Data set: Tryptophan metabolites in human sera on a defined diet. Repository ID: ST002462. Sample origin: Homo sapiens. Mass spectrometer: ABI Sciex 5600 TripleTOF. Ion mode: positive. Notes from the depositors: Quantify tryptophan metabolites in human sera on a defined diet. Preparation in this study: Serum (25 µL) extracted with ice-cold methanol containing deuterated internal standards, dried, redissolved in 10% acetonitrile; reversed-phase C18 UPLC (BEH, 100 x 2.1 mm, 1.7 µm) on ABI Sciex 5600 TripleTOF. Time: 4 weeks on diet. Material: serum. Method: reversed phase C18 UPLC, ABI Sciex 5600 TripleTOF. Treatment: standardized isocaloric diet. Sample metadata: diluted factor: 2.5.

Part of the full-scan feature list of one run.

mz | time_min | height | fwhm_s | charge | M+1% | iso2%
199.116 | 12.15 | 1.3e2 | 14 | - | - | -
123.110 | 12.15 | 1.1e2 | 21 | - | - | -
188.074 | 12.15 | 9.7e1 | 18 | - | - | -
270.311 | 12.15 | 8.6e1 | 18 | - | - | -
102.099 | 12.15 | 8.5e1 | 16 | - | - | -
359.284 | 12.23 | 6.4e2 | 14 | - | - | -
357.346 | 12.23 | 4.6e2 | 25 | - | - | -
251.191 | 12.23 | 4.6e2 | 16 | - | - | -
236.193 | 12.23 | 2.8e2 | 71 | - | - | -
404.320 | 12.23 | 2.2e2 | 16 | - | - | -
271.219 | 12.23 | 2.0e2 | 21 | - | - | -
301.177 | 12.23 | 1.9e2 | 28 | - | - | -
476.343 | 12.23 | 1.5e2 | 32 | - | - | -
339.256 | 12.23 | 1.4e2 | 30 | - | - | -
181.105 | 12.23 | 9.4e1 | 21 | - | - | -
349.240 | 12.27 | 7.2e2 | 14 | - | - | -
467.281 | 12.27 | 5.9e2 | 14 | - | - | -
367.342 | 12.27 | 4.1e2 | 21 | - | - | -
478.387 | 12.27 | 4.1e2 | 16 | - | - | -
309.205 | 12.27 | 4.0e2 | 18 | - | - | -
277.247 | 12.27 | 3.8e2 | 46 | - | - | -
367.219 | 12.27 | 3.3e2 | 16 | - | - | -
360.285 | 12.27 | 2.7e2 | 14 | - | - | -
199.191 | 12.27 | 2.4e2 | 18 | - | - | -
268.136 | 12.27 | 1.9e2 | 16 | - | - | -
161.147 | 12.27 | 1.1e2 | 41 | - | - | -
315.252 | 12.31 | 4.1e2 | 9 | - | - | -
285.099 | 12.31 | 4.0e2 | 11 | - | - | -
307.225 | 12.31 | 2.0e2 | 53 | - | - | -
327.252 | 12.31 | 1.6e2 | 34 | - | - | -
326.271 | 12.31 | 1.6e2 | 28 | - | - | -
465.501 | 12.31 | 9.1e1 | 25 | - | - | -
491.381 | 12.34 | 5.8e2 | 16 | - | - | -
375.283 | 12.34 | 3.8e2 | 16 | - | - | -
496.402 | 12.34 | 2.4e2 | 16 | - | - | -
213.172 | 12.38 | 4.4e2 | 23 | - | - | -
365.237 | 12.38 | 3.6e2 | 14 | - | - | -
313.185 | 12.38 | 3.5e2 | 23 | - | - | -
484.356 | 12.38 | 3.5e2 | 21 | - | - | -
414.320 | 12.38 | 3.3e2 | 28 | - | - | -
359.279 | 12.38 | 2.7e2 | 7 | - | - | -
353.237 | 12.38 | 2.4e2 | 21 | - | - | -
394.302 | 12.38 | 1.9e2 | 7 | - | - | -
336.169 | 12.38 | 1.7e2 | 23 | - | - | -
307.188 | 12.38 | 1.5e2 | 18 | - | - | -
371.150 | 12.38 | 1.2e2 | 11 | - | - | -
253.170 | 12.42 | 7.4e2 | 11 | - | - | -
313.238 | 12.42 | 7.0e2 | 11 | - | - | -
171.118 | 12.42 | 5.0e2 | 9 | - | - | -
272.288 | 12.42 | 4.4e2 | 11 | - | - | -
266.205 | 12.42 | 4.2e2 | 16 | - | - | -
215.151 | 12.42 | 3.0e2 | 18 | - | - | -
242.312 | 12.42 | 2.7e2 | 18 | - | - | -
347.224 | 12.42 | 2.1e2 | 14 | - | - | -
237.171 | 12.42 | 1.9e2 | 25 | - | - | -
237.137 | 12.42 | 1.3e2 | 21 | - | - | -
261.253 | 12.42 | 7.9e1 | 23 | - | - | -
353.272 | 12.46 | 7.1e2 | 11 | - | - | -
401.300 | 12.46 | 4.5e2 | 11 | - | - | -
213.169 | 12.46 | 3.5e2 | 28 | - | - | -
237.175 | 12.46 | 3.3e2 | 28 | - | - | -
441.264 | 12.46 | 2.9e2 | 14 | - | - | -
183.120 | 12.46 | 2.4e2 | 18 | - | - | -
219.160 | 12.46 | 1.5e2 | 21 | - | - | -
436.395 | 12.46 | 1.4e2 | 23 | - | - | -
169.140 | 12.46 | 1.2e2 | 25 | - | - | -
269.280 | 12.50 | 1.5e2 | 25 | - | - | -
395.253 | 12.54 | 4.1e2 | 14 | - | - | -
499.354 | 12.54 | 3.4e2 | 9 | - | - | -
493.382 | 12.54 | 2.6e2 | 11 | - | - | -
455.318 | 12.57 | 5.6e2 | 12 | - | - | -
349.234 | 12.57 | 4.7e2 | 23 | - | - | -
309.203 | 12.57 | 3.6e2 | 12 | - | - | -
223.193 | 12.57 | 3.5e2 | 28 | - | - | -
369.232 | 12.57 | 3.2e2 | 18 | - | - | -
376.287 | 12.57 | 2.2e2 | 16 | - | - | -
372.231 | 12.57 | 2.1e2 | 23 | - | - | -
393.268 | 12.57 | 1.7e2 | 41 | - | - | -
361.243 | 12.57 | 1.3e2 | 16 | - | - | -
328.287 | 12.61 | 3.9e2 | 41 | - | - | -
293.208 | 12.61 | 3.3e2 | 34 | - | - | -
276.263 | 12.61 | 2.8e2 | 46 | - | - | -
311.273 | 12.61 | 2.6e2 | 30 | - | - | -
341.271 | 12.61 | 2.4e2 | 16 | - | - | -
269.277 | 12.61 | 2.2e2 | 25 | - | - | -
363.258 | 12.61 | 1.6e2 | 18 | - | - | -
245.179 | 12.61 | 1.2e2 | 16 | - | - | -
263.266 | 12.61 | 1.1e2 | 11 | - | - | -
241.134 | 12.61 | 1.1e2 | 12 | - | - | -
235.156 | 12.61 | 1.0e2 | 28 | - | - | -
314.184 | 12.61 | 9.6e1 | 16 | - | - | -
379.218 | 12.65 | 1.5e2 | 12 | - | - | -
251.265 | 12.65 | 1.5e2 | 41 | - | - | -
319.227 | 12.69 | 7.1e2 | 14 | - | - | -
487.351 | 12.69 | 5.5e2 | 18 | - | - | -
364.326 | 12.69 | 5.4e2 | 14 | - | - | -
366.269 | 12.69 | 4.5e2 | 14 | - | - | -
337.238 | 12.69 | 3.5e2 | 34 | - | - | -
69.998 | 12.69 | 3.1e2 | 30 | - | - | -
279.225 | 12.69 | 3.1e2 | 14 | - | - | -
